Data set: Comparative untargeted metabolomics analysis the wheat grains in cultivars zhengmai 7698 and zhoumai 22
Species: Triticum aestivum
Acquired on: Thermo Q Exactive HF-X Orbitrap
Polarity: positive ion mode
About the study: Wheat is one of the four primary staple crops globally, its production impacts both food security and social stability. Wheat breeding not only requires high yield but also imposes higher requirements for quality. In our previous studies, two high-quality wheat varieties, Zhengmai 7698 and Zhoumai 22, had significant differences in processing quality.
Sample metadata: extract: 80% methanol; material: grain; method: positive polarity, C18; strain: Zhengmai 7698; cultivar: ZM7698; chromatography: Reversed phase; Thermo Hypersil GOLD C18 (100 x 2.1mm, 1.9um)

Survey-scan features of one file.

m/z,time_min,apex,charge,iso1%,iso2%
323.159,7.20,5.6e6,1,17,-
346.331,7.20,5.1e6,1,25,-
150.015,7.20,4.9e6,-,-,-
302.305,7.21,1.4e7,1,19,-
359.217,7.21,1.1e7,1,18,-
265.177,7.21,6.4e6,-,-,-
353.200,7.21,3.6e6,-,-,-
391.245,7.22,2.2e7,1,22,-
299.162,7.22,1.5e7,1,19,-
279.232,7.22,8.1e6,1,20,-
277.180,7.22,7.9e6,1,18,-
555.313,7.22,5.0e6,1,26,-
385.225,7.22,4.0e6,-,-,-
181.038,7.23,1.5e7,-,-,-
311.201,7.23,6.0e6,1,20,-
294.241,7.25,2.5e7,1,17,-
272.258,7.25,1.9e7,1,18,-
393.261,7.25,4.3e6,1,24,-
257.151,7.27,1.6e7,1,17,-
345.275,7.27,6.5e6,1,16,-
367.245,7.27,6.0e6,1,19,-
389.266,7.28,9.8e6,1,24,-
574.311,7.28,4.5e6,1,32,-
558.316,7.28,4.5e6,-,-,-
552.329,7.29,3.3e6,1,33,-
444.383,7.31,8.4e6,1,31,-
362.266,7.31,5.1e6,1,23,-
271.167,7.32,2.3e7,1,18,-
220.167,7.32,9.5e6,1,14,-
198.185,7.32,6.6e6,-,-,-
288.193,7.32,6.0e6,1,18,-
338.303,7.33,4.7e6,-,-,-
298.274,7.36,9.4e6,1,17,-
289.175,7.36,7.3e6,1,14,-
265.177,7.36,4.8e6,-,-,-
245.175,7.36,4.2e6,-,-,-
261.221,7.36,3.9e6,1,23,-
208.167,7.37,1.7e7,1,12,-
278.248,7.37,1.6e7,1,19,-
246.146,7.37,1.3e7,1,14,-
332.219,7.37,6.9e6,1,17,-
121.017,7.37,4.5e6,-,-,-
295.188,7.37,4.0e6,-,-,-
395.277,7.38,5.9e6,1,22,-
282.176,7.38,4.0e6,-,-,-
350.209,7.38,3.8e6,-,-,-
351.090,7.39,1.0e7,-,-,-
365.277,7.40,2.2e7,1,23,-
134.996,7.40,1.2e7,-,-,-
343.295,7.40,8.5e6,1,22,-
240.232,7.40,7.8e6,1,18,-
350.266,7.40,3.6e6,-,-,-
369.261,7.40,3.3e6,-,-,-
167.023,7.41,9.8e6,-,-,-
415.357,7.41,3.4e6,-,-,-
398.762,7.42,5.0e6,-,-,-
437.339,7.43,9.9e6,1,32,-
637.480,7.43,7.4e6,1,44,-
274.178,7.43,5.6e6,-,-,-
339.251,7.44,5.1e6,1,23,-
332.316,7.45,5.8e6,1,21,-
272.295,7.46,1.0e7,1,25,-
479.297,7.46,5.7e6,1,24,-
306.279,7.47,1.1e7,-,-,-
351.251,7.47,3.4e6,-,-,-
655.345,7.48,3.3e6,1,40,-
279.159,7.49,2.4e7,1,18,-
579.292,7.49,7.7e6,-,-,-
317.115,7.49,7.4e6,-,-,-
289.175,7.50,7.3e6,1,18,-
291.229,7.50,4.7e6,-,-,-
511.303,7.50,3.6e6,1,36,-
191.085,7.52,1.2e7,1,16,-
277.120,7.52,8.3e6,1,21,-
409.256,7.52,4.9e6,1,24,-
338.303,7.53,1.0e7,1,19,-
262.178,7.53,7.9e6,1,18,-
371.219,7.53,4.7e6,-,-,-
353.268,7.53,3.5e6,-,-,-
315.193,7.54,1.6e7,1,23,-
289.154,7.54,6.6e6,1,16,-
407.182,7.55,3.4e6,1,28,-
383.204,7.56,1.9e7,1,20,-
248.162,7.56,1.1e7,1,12,-
263.237,7.56,7.0e6,1,24,-
382.226,7.56,5.1e6,-,-,-
181.049,7.57,2.3e7,1,12,-
579.292,7.57,7.5e6,1,34,-
301.120,7.57,3.9e6,-,-,-
277.216,7.58,2.4e7,1,20,-
339.190,7.58,1.1e7,1,19,-
336.231,7.58,6.3e6,-,-,-
121.028,7.58,3.7e6,-,-,-
762.504,7.59,1.1e7,1,44,-
784.486,7.59,7.0e6,-,-,-
332.316,7.60,2.1e7,1,21,-
512.334,7.60,1.5e7,1,26,-
292.224,7.61,1.8e7,1,17,-
534.316,7.61,1.6e7,1,28,-
429.372,7.61,7.2e6,-,-,-
310.235,7.62,9.9e6,1,19,-
323.275,7.62,8.7e6,-,-,-
234.146,7.62,5.2e6,-,-,-
319.225,7.63,1.3e7,1,18,-
368.425,7.63,4.4e6,1,30,-
451.354,7.64,1.3e7,-,-,-
272.295,7.64,8.1e6,1,19,-
419.182,7.64,7.5e6,1,29,-
270.183,7.66,4.4e6,-,-,-
285.242,7.66,3.4e6,-,-,-
282.279,7.67,2.5e7,1,17,-
153.005,7.67,3.8e6,-,-,-
328.284,7.67,3.4e6,-,-,-
402.252,7.68,3.5e6,-,-,-
220.131,7.69,1.6e7,1,12,-
363.250,7.69,6.4e6,-,-,-
339.250,7.70,8.4e6,1,32,-
367.245,7.70,5.8e6,1,23,-
261.221,7.71,1.5e7,-,-,-
279.251,7.71,8.8e6,1,12,-
318.262,7.71,5.8e6,-,-,-
497.324,7.71,3.5e6,1,34,-
234.183,7.72,2.1e7,1,15,-
212.201,7.72,1.6e7,1,15,-
266.209,7.73,6.5e6,1,16,-
281.295,7.73,4.8e6,-,-,-
352.225,7.74,5.0e6,-,-,-
275.198,7.74,3.2e6,-,-,-
223.064,7.75,6.1e6,-,-,-
297.082,7.75,5.2e6,-,-,-
217.156,7.75,4.3e6,-,-,-
313.077,7.75,3.8e6,-,-,-
380.211,7.76,9.4e6,1,23,-
262.225,7.76,3.2e6,-,-,-
334.214,7.77,2.5e7,-,-,-
298.274,7.77,4.5e6,-,-,-
243.211,7.77,3.4e6,-,-,-
399.769,7.78,6.6e6,1,13,-
345.240,7.79,4.6e6,-,-,-
336.230,7.80,5.0e6,-,-,-
281.191,7.80,4.5e6,-,-,-
316.179,7.81,1.1e7,1,17,-
453.334,7.81,7.9e6,-,-,-
284.153,7.81,6.4e6,-,-,-
421.376,7.81,3.3e6,-,-,-
447.323,7.82,1.5e7,1,32,-
485.360,7.82,1.3e7,-,-,-
903.496,7.82,8.5e6,-,-,-
377.760,7.82,3.8e6,-,-,-
206.115,7.83,1.6e7,1,10,-
881.514,7.83,1.5e7,-,-,-
339.191,7.83,1.3e7,1,21,-
425.341,7.83,4.9e6,1,35,-
365.200,7.83,3.9e6,-,-,-
369.261,7.84,1.7e7,1,20,-
351.251,7.85,6.0e6,1,20,-
165.091,7.85,5.5e6,-,-,-
315.193,7.86,2.3e7,1,19,-
352.318,7.86,5.5e6,-,-,-
486.363,7.86,4.5e6,-,-,-
405.261,7.88,8.1e6,1,24,-
365.268,7.88,5.5e6,1,22,-
387.250,7.88,4.1e6,-,-,-
335.219,7.89,1.7e7,1,16,-
446.315,7.89,5.3e6,-,-,-
284.331,7.90,5.4e6,1,25,-
322.271,7.91,2.4e7,1,17,-
393.261,7.91,2.4e7,1,24,-
409.194,7.91,3.6e6,-,-,-
367.215,7.91,3.4e6,-,-,-
349.205,7.92,7.4e6,1,20,-
301.214,7.92,3.5e6,-,-,-
346.331,7.93,5.2e6,1,21,-
346.271,7.95,7.8e6,1,17,-
266.284,7.95,3.4e6,-,-,-
395.277,7.96,2.6e7,1,22,-
277.216,7.96,1.4e7,1,19,-
183.063,7.97,9.4e6,-,-,-
359.256,7.97,5.1e6,1,21,-
629.402,7.97,4.4e6,1,37,-
379.114,7.98,8.2e6,1,14,-
882.518,7.98,7.7e6,-,-,-
369.162,7.98,5.8e6,-,-,-
554.514,7.98,5.4e6,-,-,-
904.499,7.98,4.5e6,-,-,-
447.101,7.98,4.4e6,-,-,-
781.554,7.99,1.5e7,-,-,-
403.232,7.99,1.2e7,1,21,-
441.188,7.99,4.2e6,-,-,-
820.546,7.99,3.4e6,1,48,-
716.566,7.99,3.2e6,-,-,-
330.300,8.00,1.5e7,1,22,-
599.503,8.00,7.6e6,1,42,-
103.007,8.00,6.5e6,-,-,-
256.300,8.00,6.2e6,1,20,-
133.035,8.01,1.7e7,-,-,-
427.357,8.01,9.5e6,1,33,-
299.306,8.03,4.4e6,-,-,-
321.287,8.03,3.9e6,-,-,-
315.191,8.04,7.6e6,1,17,-
